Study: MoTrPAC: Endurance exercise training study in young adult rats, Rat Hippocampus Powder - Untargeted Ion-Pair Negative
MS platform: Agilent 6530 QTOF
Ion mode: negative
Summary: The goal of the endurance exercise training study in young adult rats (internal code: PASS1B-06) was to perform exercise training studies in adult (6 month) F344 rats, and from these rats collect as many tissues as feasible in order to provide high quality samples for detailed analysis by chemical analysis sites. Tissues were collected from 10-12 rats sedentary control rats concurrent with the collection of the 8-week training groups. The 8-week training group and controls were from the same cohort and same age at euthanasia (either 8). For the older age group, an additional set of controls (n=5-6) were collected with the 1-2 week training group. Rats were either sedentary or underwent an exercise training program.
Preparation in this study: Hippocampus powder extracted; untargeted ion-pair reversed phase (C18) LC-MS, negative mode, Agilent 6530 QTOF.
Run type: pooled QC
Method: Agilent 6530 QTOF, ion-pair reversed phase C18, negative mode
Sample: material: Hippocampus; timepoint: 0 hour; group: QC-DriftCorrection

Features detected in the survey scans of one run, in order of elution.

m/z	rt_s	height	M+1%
59.014	353	1.9e3	-
330.081	353	1.1e3	-
966.003	354	2.5e3	29
671.123	354	2.4e3	-
553.037	354	1.8e3	-
429.059	355	4.6e3	-
87.010	355	3.9e3	-
147.030	355	3.8e3	-
1135.335	355	1.6e3	73
298.024	356	5.5e3	-
624.010	356	2.9e3	50
504.052	356	2.5e3	-
787.837	356	2.5e3	-
800.001	356	2.2e3	-
343.020	356	2.0e3	-
462.979	356	2.0e3	-
419.067	356	1.3e3	-
484.089	356	1.3e3	-
541.789	357	4.8e3	-
414.859	357	2.3e3	-
1017.969	357	2.1e3	33
790.652	357	2.0e3	-
759.724	357	1.7e3	-
778.021	357	1.5e3	-
602.029	357	1.5e3	-
684.830	358	4.0e3	-
888.629	358	3.7e3	-
737.743	358	3.2e3	-
443.812	358	3.1e3	-
512.835	358	2.5e3	-
608.835	358	2.2e3	-
782.807	358	1.6e3	-
635.770	358	1.5e3	-
610.813	358	1.2e3	-
510.858	359	3.1e3	-
706.811	359	1.1e3	-
412.882	360	5.6e3	-
618.161	360	4.1e3	-
314.905	360	3.7e3	-
716.138	360	3.2e3	-
428.848	360	2.8e3	-
590.093	360	2.1e3	-
446.820	360	1.3e3	-
934.074	360	1.1e3	-
526.824	361	5.3e3	-
728.796	361	2.6e3	-
836.095	361	1.7e3	-
216.928	361	1.6e3	-
956.678	361	1.5e3	-
808.030	361	1.2e3	-
744.760	362	5.2e3	-
630.818	362	4.6e3	-
842.737	362	4.0e3	-
388.066	362	2.2e3	-
611.145	362	2.1e3	35
848.753	362	1.3e3	-
532.841	363	4.5e3	-
646.784	363	3.0e3	-
962.698	363	1.6e3	-
336.887	363	1.4e3	-
434.863	364	1.9e3	-
750.777	364	1.6e3	-
766.743	364	1.4e3	-
864.719	365	2.3e3	-
958.973	365	1.4e3	-
553.138	366	1.4e3	-
652.800	367	1.7e3	-
222.968	368	1.1e3	-
124.992	369	2.8e3	-
135.895	371	2.6e3	-
574.935	371	2.6e3	-
596.917	371	1.8e3	-
688.876	371	1.2e3	-
476.958	372	2.7e3	-
694.893	372	2.3e3	-
970.887	372	1.6e3	-
814.855	372	1.4e3	-
1090.849	372	1.1e3	-
736.988	373	3.4e3	17
357.000	373	2.0e3	-
153.869	373	1.6e3	-
132.901	373	1.2e3	-
155.866	373	1.2e3	-
856.948	374	2.4e3	-
872.912	374	2.0e3	15
660.992	374	1.8e3	24
850.930	374	1.8e3	-
378.981	374	1.7e3	-
1040.979	374	1.5e3	-
878.927	374	1.5e3	-
456.011	374	1.3e3	-
957.970	375	5.5e3	-
541.034	375	5.3e3	15
758.970	375	4.6e3	19
779.081	375	4.5e3	20
921.023	375	3.8e3	23
1018.998	375	2.5e3	30
1083.076	375	2.3e3	32
899.039	375	2.3e3	28
654.978	375	1.8e3	-
1034.968	375	1.8e3	-
1181.051	375	1.6e3	-
1132.940	375	1.5e3	-
780.950	375	1.5e3	-
817.032	375	1.3e3	-
915.006	376	1.8e3	23
752.952	376	1.7e3	-
1012.982	376	1.6e3	-
1175.033	376	1.1e3	-
823.047	377	1.5e3	35
523.099	377	1.1e3	-
358.948	378	1.1e3	-
574.936	381	1.4e3	-
521.064	382	1.4e3	-
243.967	384	1.4e3	-
134.895	386	3.4e3	-
136.892	386	1.5e3	-
419.048	389	2.2e3	-
406.317	389	1.8e3	-
531.062	389	1.1e3	-
328.937	390	1.3e3	-
425.066	391	1.3e3	-
229.012	392	1.9e3	-
489.041	392	1.2e3	-
89.025	393	5.3e3	-
389.038	393	1.5e3	-
549.063	393	1.5e3	-
426.993	393	1.3e3	-
601.055	393	1.2e3	-
201.038	394	2.1e3	-
289.033	394	1.7e3	-
579.075	394	1.5e3	-
609.083	395	1.5e3	-
447.028	395	1.1e3	-
283.069	396	1.1e3	-
473.085	397	1.2e3	-
146.046	398	1.8e3	-
319.044	398	1.4e3	-
203.083	399	3.2e3	-
116.929	399	3.0e3	-
196.894	399	1.1e3	-
550.995	401	2.0e3	-
477.017	401	1.9e3	-
491.054	401	1.9e3	-
744.990	401	1.7e3	-
940.000	401	1.3e3	-
766.971	401	1.2e3	-
453.018	402	3.0e3	-
938.981	402	1.9e3	-
672.940	402	1.7e3	-
754.951	402	1.7e3	-
268.982	402	1.6e3	-
1104.988	402	1.5e3	-
401.024	402	1.4e3	-
1060.933	402	1.3e3	-
964.914	402	1.2e3	-
664.996	402	1.1e3	-
776.931	402	1.1e3	-
819.027	403	5.7e3	15
1185.035	403	2.8e3	31
484.959	403	2.3e3	-
917.001	403	2.1e3	31
813.009	403	1.9e3	-
768.961	403	1.5e3	-
723.008	403	1.5e3	-
834.995	403	1.4e3	-
580.983	403	1.4e3	-
713.046	403	1.3e3	-
641.004	403	1.3e3	-
1132.974	403	1.2e3	-
1126.967	403	1.2e3	-
592.937	403	1.2e3	-
991.041	404	4.8e3	26
797.045	404	4.3e3	-
259.023	404	4.1e3	-
1016.968	404	3.6e3	39
1194.996	404	3.5e3	-
1013.023	404	2.5e3	35
822.972	404	2.4e3	-
1179.017	404	2.4e3	-
844.955	404	2.3e3	-
1007.010	404	2.3e3	-
1188.987	404	2.2e3	-
1110.991	404	2.1e3	-
994.985	404	1.9e3	-
742.970	404	1.7e3	-
985.024	404	1.4e3	-
470.999	404	1.4e3	-
838.072	404	1.4e3	-
534.188	404	1.3e3	-
1106.978	404	1.2e3	-
494.045	404	1.2e3	-
958.955	404	1.1e3	-
897.008	405	5.6e3	31
78.960	405	5.5e3	-
724.996	405	5.3e3	-
1022.984	405	4.8e3	23
1075.037	405	4.5e3	-
1038.950	405	3.5e3	-
1069.019	405	2.7e3	-
666.059	405	2.2e3	-
1001.001	405	2.1e3	-
1108.977	405	2.1e3	-
570.954	405	2.0e3	-
936.963	405	1.7e3	-
948.947	405	1.5e3	-
1034.938	405	1.5e3	-
764.949	405	1.4e3	-
914.985	405	1.2e3	-
841.010	405	1.2e3	-
746.980	406	5.3e3	17
1112.988	406	4.6e3	30
940.976	406	3.8e3	23
752.994	406	3.7e3	-
386.985	406	3.7e3	-
850.971	406	3.4e3	-
440.991	406	3.2e3	-
1119.002	406	2.7e3	36
1044.964	406	2.5e3	-
650.958	406	2.3e3	-
398.940	406	1.8e3	-
1136.930	406	1.7e3	-
1130.960	406	1.7e3	-
1037.934	406	1.5e3	-
1120.969	406	1.5e3	-
1032.071	406	1.4e3	-
380.980	406	1.2e3	-
656.974	407	4.9e3	-
491.034	407	3.1e3	-
574.966	407	2.7e3	-
678.959	407	2.1e3	-
1134.968	407	2.0e3	-
350.978	407	1.8e3	-
866.937	407	1.7e3	-
341.005	407	1.7e3	-
962.961	407	1.4e3	-
478.949	407	1.1e3	-
942.934	407	1.1e3	-
946.988	408	2.2e3	-
872.952	408	1.9e3	-
395.006	408	1.4e3	-
432.974	408	1.2e3	-
270.932	409	5.6e3	24
389.097	409	4.5e3	-
688.054	409	3.6e3	-
482.102	409	2.6e3	-
986.036	409	2.6e3	-
1076.039	409	2.3e3	-
965.063	409	1.8e3	-
868.093	409	1.5e3	-
983.015	409	1.4e3	-
1002.009	409	1.3e3	-
958.036	409	1.2e3	-
1024.042	409	1.2e3	-
103.041	409	1.1e3	-
566.106	410	5.2e3	-
845.104	410	5.1e3	35
995.137	410	3.9e3	-
448.071	410	3.3e3	-
1039.100	410	2.9e3	-
1196.154	410	2.8e3	-
1018.122	410	2.6e3	-
486.047	410	2.5e3	-
921.098	410	2.2e3	-
620.031	410	2.0e3	-
771.068	410	1.9e3	-
770.062	410	1.8e3	-
635.995	410	1.5e3	-
843.090	410	1.4e3	-
1194.131	410	1.4e3	-
546.149	410	1.2e3	-
410.062	410	1.2e3	-
1152.192	411	5.4e3	-
755.103	411	5.2e3	34
986.189	411	5.2e3	47
1158.203	411	4.6e3	64
1174.174	411	3.6e3	72
841.093	411	3.5e3	-
905.132	411	3.3e3	39
580.122	411	2.9e3	-
454.089	411	2.8e3	-
1172.158	411	2.3e3	-
679.106	411	1.7e3	-
863.074	411	1.6e3	-
895.173	411	1.6e3	-
853.078	411	1.6e3	-
1154.192	411	1.6e3	-
1192.142	411	1.5e3	-
405.055	411	1.5e3	-
1171.161	411	1.5e3	-
350.041	411	1.3e3	-
750.089	411	1.3e3	-
1097.139	411	1.3e3	-
1118.103	411	1.1e3	-
1114.736	411	1.1e3	204
325.991	412	3.0e3	-
1114.237	412	2.6e3	84
667.079	412	2.4e3	-
1181.770	412	2.3e3	92
388.001	412	2.2e3	-
1183.263	412	2.1e3	-
1144.756	412	1.9e3	94
1056.173	412	1.8e3	-
1096.121	412	1.7e3	-
508.102	412	1.6e3	-
739.043	412	1.6e3	-
1095.765	412	1.5e3	96
711.136	412	1.4e3	-
1135.762	412	1.3e3	-
1193.754	412	1.2e3	-
667.125	412	1.2e3	-
1178.766	412	1.2e3	88
1159.792	413	4.0e3	77
1084.776	413	3.9e3	83
1133.764	413	3.2e3	115
1170.781	413	2.8e3	86
288.067	413	2.4e3	-
920.245	413	2.3e3	63
741.038	413	2.1e3	-
1124.274	413	1.8e3	-
128.035	413	1.8e3	-
1092.759	413	1.3e3	143
738.040	413	1.3e3	-
737.043	413	1.3e3	-
1103.749	413	1.3e3	-
1073.784	414	4.4e3	91
1040.202	414	4.1e3	48
1123.774	414	3.7e3	-
1122.770	414	3.1e3	-
191.020	414	2.9e3	-
666.076	414	2.4e3	-
254.078	414	2.3e3	-
805.140	414	2.0e3	-
1189.758	414	1.9e3	77
996.149	414	1.8e3	-
1153.241	414	1.7e3	-
228.099	414	1.5e3	-
837.166	414	1.5e3	-
160.008	414	1.4e3	-
735.052	414	1.4e3	-
498.103	415	5.0e3	-
749.085	415	4.4e3	-
143.047	415	2.7e3	-
1070.179	415	2.3e3	-
1151.760	415	1.9e3	102
1140.770	415	1.7e3	133
361.997	415	1.6e3	-
1054.216	415	1.5e3	-
611.144	415	1.5e3	-
621.145	415	1.5e3	-
757.100	415	1.2e3	-
747.134	416	5.4e3	27
1037.200	416	4.3e3	35
730.113	416	3.5e3	45
1098.181	416	3.5e3	46
1092.169	416	3.1e3	-
612.063	416	2.5e3	-
936.197	416	2.5e3	-
1132.122	416	2.2e3	-
861.076	416	1.8e3	-
979.086	416	1.7e3	-
1114.156	416	1.7e3	-
740.039	416	1.6e3	-
1059.179	416	1.6e3	-
498.057	416	1.6e3	-
791.100	416	1.6e3	-
344.031	416	1.3e3	-
807.064	416	1.2e3	-
1189.202	416	1.2e3	-
1094.171	416	1.2e3	-
897.075	417	5.7e3	-
867.093	417	4.9e3	-
552.044	417	4.9e3	-
903.093	417	4.3e3	32
456.019	417	3.9e3	-
785.085	417	3.2e3	38
941.130	417	2.5e3	-
875.088	417	2.5e3	-
288.121	417	2.1e3	-
1001.068	417	1.9e3	-
915.048	417	1.7e3	-
585.983	417	1.6e3	-
473.989	417	1.5e3	-
957.096	417	1.5e3	-
889.076	417	1.4e3	-
803.055	417	1.4e3	-
1075.110	417	1.3e3	-
360.088	417	1.2e3	-
628.032	417	1.1e3	-
686.019	418	5.6e3	21
462.034	418	5.0e3	-
568.010	418	5.0e3	-
680.000	418	4.3e3	-
538.026	418	4.0e3	-
1031.053	418	3.1e3	-
1015.086	418	2.7e3	48
701.987	418	2.2e3	-
883.059	418	2.0e3	-
316.099	418	2.0e3	-
1143.042	418	2.0e3	-
